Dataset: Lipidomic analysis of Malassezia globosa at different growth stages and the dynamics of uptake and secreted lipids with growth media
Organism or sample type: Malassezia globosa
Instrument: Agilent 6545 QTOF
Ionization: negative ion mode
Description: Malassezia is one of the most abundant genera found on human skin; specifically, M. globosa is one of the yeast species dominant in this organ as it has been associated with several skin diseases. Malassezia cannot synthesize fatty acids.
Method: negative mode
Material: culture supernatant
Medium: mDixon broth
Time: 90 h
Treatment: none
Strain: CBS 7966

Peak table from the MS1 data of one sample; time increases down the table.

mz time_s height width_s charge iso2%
274.060 1486 1.3e3 4 - -
187.004 1487 2.1e3 3 - -
133.010 1487 2.3e3 9 - -
129.002 1487 2.0e3 3 - -
172.064 1487 1.3e3 4 - -
288.112 1487 1.2e3 4 - -
201.056 1487 1.9e3 4 - -
157.013 1487 1.6e3 7 - -
260.008 1488 1.3e3 8 - -
220.053 1488 1.6e3 2 - -
458.319 1489 1.1e3 3 - -
447.314 1489 1.3e3 2 - -
129.021 1489 1.3e3 6 - -
326.188 1489 9.5e2 3 - -
488.313 1490 2.0e3 3 1 -
413.310 1490 1.5e3 3 - -
175.003 1490 1.7e3 3 - -
104.001 1490 1.3e3 10 - -
205.014 1491 2.4e3 33 - -
805.985 1491 1.1e3 1 - -
443.351 1491 1.9e3 35 - -
147.009 1491 1.7e3 4 - -
233.010 1493 1.0e3 6 - -
725.644 1493 1.7e3 29 - -
104.021 1494 2.4e3 15 - -
271.987 1495 1.0e3 4 - -
261.003 1495 1.4e3 2 - -
218.993 1495 1.0e3 14 - -
102.005 1496 1.3e3 5 - -
172.064 1497 1.4e3 7 - -
459.316 1497 1.3e3 3 - -
112.007 1498 1.4e3 5 - -
216.054 1499 1.3e3 6 - -
131.052 1500 9.8e2 13 - -
265.148 1501 1.2e3 2 - -
136.862 1501 1.1e3 4 - -
315.077 1502 1.2e3 6 - -
1647.986 1502 9.4e2 28 - -
289.109 1502 1.4e3 5 - -
276.058 1503 2.3e3 6 - -
128.002 1503 1.8e3 2 - -
114.005 1503 2.1e3 3 - -
180.974 1503 9.7e2 10 - -
203.002 1503 1.2e3 4 - -
241.145 1504 1.1e3 1 - -
731.623 1504 9.2e2 3 - -
290.995 1504 9.1e2 4 - -
429.268 1505 1.2e3 2 - -
132.015 1505 1.2e3 4 - -
161.063 1505 1.2e3 5 - -
177.001 1506 1.3e3 8 - -
318.103 1506 1.4e3 5 - -
261.004 1507 1.1e3 7 - -
128.999 1508 2.4e3 41 - -
319.100 1508 1.1e3 11 - -
203.003 1509 9.5e2 2 - -
357.986 1509 1.1e3 4 - -
161.005 1510 9.6e2 6 - -
206.056 1511 1.2e3 3 - -
132.995 1512 1.0e3 4 - -
459.315 1513 1.2e3 2 - -
202.002 1513 9.5e2 7 - -
172.064 1514 1.4e3 3 - -
265.149 1514 9.4e2 7 - -
174.007 1515 1.1e3 7 - -
203.018 1518 1.1e3 3 - -
102.005 1518 1.0e3 6 - -
263.057 1518 9.6e2 2 - -
134.894 1519 1.4e3 5 - -
163.003 1519 1.0e3 3 - -
415.319 1520 1.3e3 2 - -
303.056 1521 9.9e2 4 - -
358.983 1522 9.9e2 3 - -
225.024 1522 1.0e3 2 - -
203.000 1524 1.5e3 3 - -
217.055 1524 1.2e3 6 - -
240.063 1525 1.1e3 3 - -
157.015 1526 1.2e3 5 - -
206.057 1527 1.2e3 7 - -
272.984 1527 1.2e3 6 - -
167.836 1527 1.1e3 6 - -
102.957 1527 1.3e3 3 - -
204.017 1528 1.4e3 13 - -
955.970 1529 1.5e3 6 - -
216.054 1529 1.0e3 4 - -
177.002 1532 1.4e3 3 - -
416.324 1532 9.4e2 5 - -
116.999 1532 1.3e3 2 - -
265.148 1533 9.4e2 5 - -
241.057 1533 9.2e2 8 - -
415.315 1535 1.3e3 27 - -
136.862 1537 1.3e3 6 - -
172.830 1537 9.0e2 5 - -
1647.986 1538 1.1e3 10 - -
202.999 1540 1.1e3 3 - -
157.015 1541 1.5e3 11 - -
161.063 1541 1.3e3 2 - -
217.054 1542 1.0e3 10 - -
224.029 1542 1.1e3 8 - -
275.056 1543 1.0e3 3 - -
